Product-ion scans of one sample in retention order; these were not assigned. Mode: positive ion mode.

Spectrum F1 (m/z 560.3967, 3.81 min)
123.0529; 46 / 135.0750; 41 / 143.1089; 59 / 181.0519; 48 / 195.1045; 41 / 207.0550; 41 / 231.1324; 44 / 233.1625; 57 / 243.0495; 44 / 262.1548; 52 / 273.1810; 41 / 297.1826; 45 / 311.1685; 49 / 327.1646; 42 / 338.1983; 42 / 363.1411; 44 / 471.2120; 42 / 489.2880; 56 / 505.3648; 71 / 506.2746; 61 / 521.3185; 49 / 530.4529; 44 / 543.2712; 44 / 543.3798; 65 / 552.0223; 46 / 557.3334; 100 / 558.3474; 44 / 560.3989; 70

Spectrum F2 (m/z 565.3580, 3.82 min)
99.0413; 7 / 133.0271; 9 / 153.0558; 7 / 165.0557; 10 / 179.1061; 7 / 184.0725; 11 / 191.0811; 6 / 217.0994; 8 / 242.1001; 7 / 251.1570; 6 / 264.1406; 5 / 279.1606; 6 / 323.0931; 8 / 331.1893; 6 / 335.2037; 5 / 355.1174; 10 / 369.1325; 5 / 451.2084; 5 / 455.1680; 5 / 485.2004; 6 / 509.2598; 8 / 510.2078; 6 / 517.3115; 6 / 547.1786; 7 / 562.3459; 16 / 563.2922; 30 / 563.3506; 18 / 565.3577; 100

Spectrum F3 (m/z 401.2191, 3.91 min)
83.0839; 11 / 86.0976; 11 / 87.0352; 9 / 107.0892; 10 / 109.0995; 10 / 125.0959; 9 / 127.0794; 12 / 137.0933; 12 / 151.1146; 18 / 157.0876; 17 / 163.0865; 8 / 165.1277; 8 / 171.0975; 11 / 199.1723; 10 / 205.1239; 9 / 209.1539; 14 / 213.0466; 9 / 224.1069; 9 / 227.1310; 16 / 229.0959; 10 / 252.2059; 9 / 260.1995; 8 / 283.1726; 8 / 325.1737; 10 / 341.8636; 9 / 364.0524; 8 / 381.2299; 22 / 401.2175; 100

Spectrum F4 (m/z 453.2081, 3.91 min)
125.0593; 4 / 125.0955; 4 / 164.1510; 5 / 175.1103; 4 / 183.1033; 7 / 193.1222; 4 / 195.1045; 6 / 209.0752; 9 / 209.1212; 4 / 233.1141; 6 / 235.0895; 4 / 247.1364; 6 / 251.1220; 8 / 308.1403; 4 / 309.1679; 5 / 335.1830; 26 / 336.1890; 8 / 339.2078; 4 / 377.1887; 7 / 393.1841; 4 / 433.2524; 5 / 434.2644; 7 / 439.2985; 4 / 450.1909; 4 / 450.2897; 7 / 451.1849; 5 / 451.2648; 100 / 453.2115; 71

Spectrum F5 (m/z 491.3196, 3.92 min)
85.0641; 1 / 107.0870; 2 / 123.0818; 2 / 125.0933; 2 / 131.0830; 1 / 133.1085; 1 / 149.0643; 1 / 157.1018; 2 / 163.0773; 2 / 165.0932; 3 / 205.0871; 2 / 215.1367; 1 / 222.0959; 1 / 228.1316; 1 / 233.1169; 2 / 245.0775; 1 / 309.1533; 1 / 326.1428; 2 / 333.1754; 2 / 354.1987; 1 / 390.1262; 1 / 429.2303; 2 / 437.2542; 1 / 453.2708; 1 / 457.1736; 1 / 482.8157; 1 / 489.2506; 10 / 491.3177; 100

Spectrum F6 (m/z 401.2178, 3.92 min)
121.0974; 9 / 125.0938; 9 / 129.1015; 7 / 131.0368; 8 / 135.0773; 8 / 151.1017; 8 / 154.1172; 8 / 157.1012; 8 / 161.0924; 11 / 163.0357; 8 / 169.0775; 10 / 175.0957; 11 / 183.1176; 7 / 195.1409; 8 / 197.0908; 9 / 213.1230; 17 / 238.0551; 8 / 283.1530; 15 / 297.1847; 10 / 328.2336; 10 / 365.2274; 16 / 383.2051; 8 / 383.2555; 10 / 385.1956; 9 / 385.2234; 10 / 399.2022; 13 / 399.2224; 16 / 401.2163; 100

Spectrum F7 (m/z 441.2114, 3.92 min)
83.0861; 3 / 89.0564; 4 / 99.0431; 5 / 117.0900; 19 / 121.0667; 3 / 123.0421; 5 / 131.0730; 5 / 163.1135; 4 / 165.0883; 3 / 175.1320; 9 / 179.0699; 4 / 184.0701; 3 / 197.0805; 3 / 199.1358; 3 / 201.1205; 3 / 219.1015; 3 / 233.1716; 8 / 253.1099; 3 / 297.1641; 3 / 329.1256; 3 / 417.7244; 3 / 419.2195; 3 / 425.3141; 15 / 426.3073; 3 / 439.1657; 3 / 439.2294; 11 / 439.2919; 4 / 441.2093; 100

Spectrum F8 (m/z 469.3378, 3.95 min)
103.0610; 12 / 113.0570; 10 / 117.0906; 80 / 139.1125; 12 / 147.0409; 9 / 155.1076; 10 / 159.0666; 9 / 159.1255; 10 / 161.1174; 11 / 171.1138; 12 / 172.0338; 8 / 175.1345; 40 / 184.0810; 9 / 230.1478; 10 / 233.1706; 12 / 251.1249; 11 / 279.1619; 11 / 285.0188; 8 / 301.0806; 10 / 323.1497; 10 / 347.2529; 10 / 366.0682; 12 / 369.1851; 11 / 397.1852; 10 / 466.1931; 9 / 466.2509; 11 / 467.2610; 100 / 469.3373; 15

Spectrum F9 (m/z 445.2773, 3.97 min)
99.0409; 3 / 125.0947; 4 / 138.1258; 2 / 139.0719; 2 / 175.1302; 2 / 191.0639; 2 / 213.1303; 2 / 219.1407; 3 / 245.0641; 2 / 271.1495; 2 / 282.1300; 2 / 289.3511; 2 / 307.1590; 3 / 307.2261; 3 / 311.1184; 2 / 362.1274; 2 / 387.2101; 2 / 389.2321; 2 / 393.1791; 2 / 393.2734; 2 / 396.1983; 4 / 409.2549; 2 / 411.2473; 2 / 413.2147; 5 / 430.2274; 3 / 443.1603; 2 / 443.2145; 9 / 445.2767; 100

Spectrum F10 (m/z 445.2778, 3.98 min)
85.0640; 3 / 99.0467; 2 / 109.0642; 3 / 123.0802; 3 / 125.0956; 3 / 135.1146; 3 / 153.0877; 2 / 163.1527; 2 / 181.1193; 2 / 225.1436; 2 / 227.1279; 3 / 239.1399; 2 / 241.9927; 2 / 245.0785; 2 / 261.0485; 2 / 285.1364; 2 / 289.8497; 2 / 293.2249; 2 / 333.1694; 2 / 369.1909; 3 / 386.1029; 2 / 387.1703; 2 / 390.1006; 2 / 409.2532; 2 / 425.2606; 3 / 427.2927; 3 / 443.2232; 3 / 445.2763; 100

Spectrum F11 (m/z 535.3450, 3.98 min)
93.0711; 2 / 125.0950; 2 / 184.0847; 2 / 191.0183; 2 / 191.1030; 2 / 227.1136; 3 / 233.1106; 2 / 238.1491; 2 / 260.0558; 2 / 267.1541; 2 / 273.1494; 2 / 289.1296; 2 / 321.1995; 2 / 335.1764; 4 / 359.1969; 2 / 363.2258; 2 / 379.2087; 2 / 381.0691; 2 / 387.1952; 2 / 415.2479; 2 / 433.2697; 2 / 443.2024; 2 / 462.3230; 2 / 491.3027; 2 / 532.2906; 2 / 533.2739; 13 / 533.3113; 12 / 535.3406; 100

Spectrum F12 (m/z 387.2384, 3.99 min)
83.0473; 11 / 97.1010; 16 / 111.0560; 10 / 125.0952; 30 / 141.0932; 11 / 142.0445; 10 / 147.1226; 10 / 161.1053; 10 / 171.1085; 32 / 191.0980; 12 / 193.1215; 14 / 198.0812; 11 / 200.0183; 11 / 213.1133; 10 / 220.0832; 12 / 222.1051; 13 / 227.1272; 23 / 233.1115; 17 / 245.1370; 15 / 251.0931; 10 / 269.2012; 13 / 270.1584; 11 / 311.1353; 12 / 351.2277; 11 / 355.1531; 11 / 371.2047; 11 / 385.2110; 14 / 387.2340; 100
